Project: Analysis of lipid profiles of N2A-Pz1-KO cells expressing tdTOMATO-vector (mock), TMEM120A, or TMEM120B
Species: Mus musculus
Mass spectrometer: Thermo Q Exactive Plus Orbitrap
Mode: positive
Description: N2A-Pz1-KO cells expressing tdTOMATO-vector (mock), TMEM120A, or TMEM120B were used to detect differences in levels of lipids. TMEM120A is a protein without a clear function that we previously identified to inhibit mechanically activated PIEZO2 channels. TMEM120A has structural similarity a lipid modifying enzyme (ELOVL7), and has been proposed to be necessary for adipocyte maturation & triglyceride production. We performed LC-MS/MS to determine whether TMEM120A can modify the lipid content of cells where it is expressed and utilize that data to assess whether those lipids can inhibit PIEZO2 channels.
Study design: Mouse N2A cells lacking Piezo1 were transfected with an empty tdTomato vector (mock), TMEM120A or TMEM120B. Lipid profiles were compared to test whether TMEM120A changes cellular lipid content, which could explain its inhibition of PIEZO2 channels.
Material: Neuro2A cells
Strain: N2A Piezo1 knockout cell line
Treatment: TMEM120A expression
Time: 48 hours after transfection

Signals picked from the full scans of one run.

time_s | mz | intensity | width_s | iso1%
960 | 613.5517 | 1.2e5 | 10 | 49
960 | 736.5871 | 8.4e4 | 11 | 52
961 | 882.8107 | 4.6e5 | 13 | -
961 | 818.7222 | 4.2e5 | 13 | 60
962 | 652.6230 | 1.2e5 | 11 | 46
962 | 883.8141 | 2.8e5 | 13 | -
963 | 908.8261 | 1.6e5 | 15 | 68
963 | 712.5866 | 1.1e5 | 11 | 60
963 | 984.8341 | 7.1e5 | 21 | -
963 | 797.7418 | 1.6e5 | 6 | 25
963 | 924.8575 | 1.5e5 | 10 | -
964 | 840.7640 | 4.7e5 | 11 | 63
964 | 806.7221 | 3.5e5 | 12 | -
965 | 866.7796 | 2.9e5 | 12 | 63
965 | 853.8038 | 1.7e5 | 13 | 37
965 | 868.7381 | 1.5e5 | 12 | 58
965 | 553.5550 | 1.3e5 | 10 | 37
965 | 925.8605 | 9.1e4 | 11 | -
965 | 754.7277 | 3.3e5 | 11 | -
965 | 575.5368 | 1.2e5 | 11 | 29
965 | 964.8104 | 9.2e4 | 12 | -
966 | 985.8376 | 4.8e5 | 20 | 34
966 | 807.7254 | 1.8e5 | 14 | -
966 | 833.7411 | 1.0e5 | 13 | -
966 | 896.7117 | 9.9e4 | 11 | 65
966 | 1006.8168 | 9.0e4 | 23 | -
966 | 773.6619 | 3.7e5 | 11 | 62
966 | 852.8006 | 2.9e5 | 13 | -
966 | 838.7847 | 2.8e5 | 12 | 59
966 | 900.7758 | 2.1e5 | 14 | 27
966 | 908.7481 | 1.5e5 | 11 | 65
967 | 885.6720 | 2.3e5 | 11 | 61
967 | 1012.8601 | 2.2e5 | 34 | -
967 | 864.6934 | 1.1e5 | 10 | -
967 | 716.6184 | 8.4e4 | 11 | 55
968 | 780.7430 | 4.6e5 | 12 | 54
968 | 596.5968 | 3.1e5 | 12 | -
968 | 903.7250 | 1.2e5 | 14 | 65
968 | 899.7726 | 7.0e5 | 13 | -
968 | 823.7569 | 2.3e5 | 10 | -
968 | 762.6028 | 2.1e5 | 12 | 54
968 | 832.7375 | 1.7e5 | 16 | -
968 | 950.8736 | 9.7e4 | 12 | 57
968 | 1055.8989 | 8.7e4 | 13 | -
969 | 924.7850 | 7.9e5 | 15 | -
969 | 799.6773 | 5.6e5 | 11 | 54
969 | 552.5710 | 2.1e5 | 11 | 41
969 | 865.8035 | 2.1e5 | 11 | -
969 | 755.7310 | 1.7e5 | 12 | -
969 | 695.6902 | 1.5e5 | 12 | 46
969 | 863.6900 | 1.5e5 | 11 | -
969 | 1036.8655 | 1.2e5 | 17 | -
969 | 693.5419 | 9.3e4 | 11 | -
969 | 878.8160 | 3.5e5 | 12 | 69
969 | 844.7375 | 2.4e5 | 15 | 62
969 | 597.6002 | 1.5e5 | 11 | -
969 | 1032.8325 | 1.1e5 | 22 | -
969 | 929.7406 | 9.4e4 | 12 | 67
970 | 694.6122 | 6.6e5 | 12 | 54
970 | 894.7531 | 1.7e5 | 11 | 66
970 | 778.7062 | 8.9e4 | 10 | 58
970 | 713.7201 | 1.2e5 | 11 | -
971 | 925.7883 | 4.8e5 | 14 | -
971 | 864.8002 | 3.6e5 | 13 | -
971 | 806.7582 | 1.5e5 | 12 | -
971 | 535.5443 | 1.1e5 | 11 | -
971 | 825.6929 | 3.5e5 | 12 | 66
971 | 764.6908 | 1.2e5 | 12 | -
971 | 920.7690 | 9.1e4 | 12 | -
972 | 712.7168 | 2.2e5 | 10 | -
972 | 905.8347 | 1.3e5 | 13 | -
972 | 950.7997 | 3.8e5 | 15 | 64
972 | 578.5866 | 2.8e5 | 11 | 41
973 | 738.6021 | 8.2e5 | 12 | 56
973 | 849.7726 | 1.6e5 | 11 | -
974 | 782.7222 | 5.8e5 | 11 | 49
974 | 409.3822 | 2.7e5 | 12 | 36
974 | 533.8838 | 2.7e5 | 459 | -
974 | 890.8157 | 2.0e5 | 13 | 63
974 | 986.8187 | 1.0e5 | 16 | -
974 | 856.7588 | 5.9e5 | 14 | 57
974 | 726.6959 | 4.3e5 | 11 | 48
974 | 889.7818 | 1.8e5 | 10 | 60
974 | 683.6520 | 9.6e4 | 15 | -
975 | 714.6020 | 7.9e5 | 11 | -
975 | 870.7537 | 3.3e5 | 12 | 58
975 | 904.8314 | 2.0e5 | 13 | -
975 | 886.8333 | 1.7e5 | 11 | 26
975 | 742.6338 | 8.4e4 | 12 | -
976 | 884.8262 | 8.3e5 | 12 | -
976 | 924.8210 | 7.1e5 | 13 | 63
976 | 715.6055 | 3.9e5 | 12 | 25
976 | 896.7690 | 3.5e5 | 18 | -
976 | 682.6486 | 1.9e5 | 16 | -
976 | 708.6642 | 1.7e5 | 11 | 68
976 | 1157.1186 | 9.0e4 | 8 | 41
977 | 752.7115 | 4.7e5 | 11 | -
977 | 851.7085 | 1.6e5 | 9 | -
977 | 936.8216 | 1.3e5 | 10 | -
977 | 614.6347 | 1.1e5 | 9 | -
977 | 808.7378 | 8.2e5 | 12 | 54
978 | 911.8452 | 4.4e5 | 12 | -
978 | 311.3302 | 1.1e5 | 10 | -
978 | 885.8297 | 5.2e5 | 11 | -
978 | 613.6315 | 4.5e5 | 9 | -
978 | 1156.1152 | 1.1e5 | 7 | -
978 | 937.8249 | 9.5e4 | 10 | -
979 | 615.5674 | 3.6e5 | 8 | -
979 | 702.6020 | 2.6e5 | 12 | 53
979 | 753.7148 | 2.5e5 | 11 | 18
979 | 852.7116 | 8.8e4 | 11 | -
979 | 910.8418 | 7.2e5 | 12 | -
979 | 593.5857 | 2.0e5 | 10 | 47
979 | 638.6438 | 1.9e5 | 8 | 46
979 | 690.6028 | 1.5e5 | 7 | 41
979 | 915.7970 | 1.4e5 | 10 | 62
980 | 936.8571 | 2.0e5 | 12 | -
980 | 654.6386 | 1.0e5 | 10 | 54
980 | 768.6642 | 7.2e5 | 8 | 52
980 | 778.7271 | 1.7e5 | 11 | 56
981 | 897.7721 | 2.5e5 | 17 | -
981 | 616.5710 | 1.5e5 | 8 | 23
982 | 740.6186 | 1.1e5 | 10 | -
983 | 937.8605 | 1.3e5 | 11 | -
983 | 826.7762 | 8.4e4 | 6 | -
983 | 801.6931 | 6.0e5 | 12 | 56
983 | 868.7949 | 1.9e5 | 11 | 63
984 | 926.8000 | 8.6e5 | 15 | 60
984 | 880.8313 | 5.6e5 | 12 | 66
984 | 866.8154 | 5.4e5 | 12 | 57
984 | 1038.8809 | 2.0e5 | 22 | -
984 | 1013.8685 | 1.4e5 | 20 | 31
984 | 931.7559 | 8.9e4 | 15 | -
984 | 886.7824 | 8.5e4 | 11 | -
984 | 832.8063 | 7.9e5 | 12 | 15
984 | 808.7745 | 5.0e5 | 16 | 62
984 | 367.3352 | 2.8e5 | 13 | 34
984 | 843.8122 | 1.6e5 | 12 | -
985 | 885.8589 | 1.4e5 | 12 | 77
985 | 856.8216 | 9.5e4 | 11 | -
985 | 523.4713 | 1.5e5 | 14 | 44
986 | 922.7842 | 3.8e5 | 12 | 63
986 | 833.7455 | 1.2e5 | 11 | -
986 | 803.6998 | 1.0e5 | 10 | -
986 | 873.7717 | 4.5e5 | 16 | -
986 | 570.5462 | 1.5e5 | 12 | 38
986 | 859.8075 | 8.6e4 | 7 | 59
986 | 898.8683 | 8.5e4 | 12 | -
987 | 860.7682 | 2.7e5 | 14 | 64
987 | 563.9152 | 1.9e5 | 436 | -
987 | 894.8109 | 1.2e5 | 12 | 64
987 | 539.4451 | 1.0e5 | 11 | -
987 | 906.8467 | 7.9e5 | 12 | 65
987 | 952.8157 | 5.0e5 | 15 | -
987 | 871.8440 | 1.1e5 | 10 | -
987 | 868.8213 | 9.9e4 | 11 | -
987 | 813.7297 | 8.5e4 | 9 | -
988 | 872.7685 | 6.4e5 | 19 | -
988 | 752.6959 | 2.0e5 | 15 | -
988 | 557.4555 | 1.2e5 | 10 | 42
988 | 892.8310 | 7.8e5 | 13 | 61
988 | 385.3456 | 3.6e5 | 13 | 36
988 | 834.7883 | 2.2e5 | 18 | 59
988 | 948.7997 | 1.8e5 | 12 | -
988 | 722.5766 | 9.5e4 | 14 | -
989 | 598.6122 | 6.5e5 | 13 | 42
989 | 728.6167 | 3.7e5 | 17 | -
989 | 718.6241 | 3.4e5 | 15 | -
989 | 953.8191 | 2.8e5 | 14 | -
989 | 1039.8841 | 1.5e5 | 21 | -
989 | 794.7431 | 1.2e5 | 12 | 40
989 | 844.8158 | 8.7e4 | 13 | -
990 | 722.6556 | 3.6e5 | 15 | -
990 | 919.8500 | 3.3e5 | 12 | -
990 | 793.7396 | 2.2e5 | 15 | -
991 | 725.6679 | 7.4e5 | 14 | 21
991 | 751.6926 | 3.8e5 | 16 | -
991 | 729.6201 | 1.8e5 | 17 | -
991 | 949.8031 | 1.3e5 | 11 | -
991 | 932.8624 | 4.9e5 | 12 | 60
991 | 744.6489 | 1.9e5 | 16 | 48
992 | 898.7844 | 7.3e5 | 13 | 66
992 | 853.7236 | 7.0e5 | 13 | -
992 | 722.6426 | 1.3e5 | 10 | -
993 | 854.7578 | 2.3e5 | 11 | 57
993 | 978.8311 | 1.2e5 | 17 | 73
993 | 580.6019 | 9.4e4 | 14 | 40
993 | 918.8467 | 4.8e5 | 13 | -
993 | 839.8239 | 1.3e5 | 11 | -
994 | 854.7270 | 4.4e5 | 15 | -
994 | 630.6173 | 2.0e5 | 12 | -
994 | 957.8075 | 1.3e5 | 15 | -
994 | 783.7626 | 8.9e4 | 11 | -
994 | 810.7534 | 7.3e5 | 13 | 56
994 | 912.8573 | 6.8e5 | 11 | 64
994 | 952.8521 | 5.7e5 | 13 | 63
994 | 924.8001 | 5.1e5 | 17 | -
994 | 721.5729 | 1.8e5 | 14 | -
994 | 944.8622 | 1.7e5 | 12 | -
994 | 917.8128 | 1.4e5 | 10 | 56
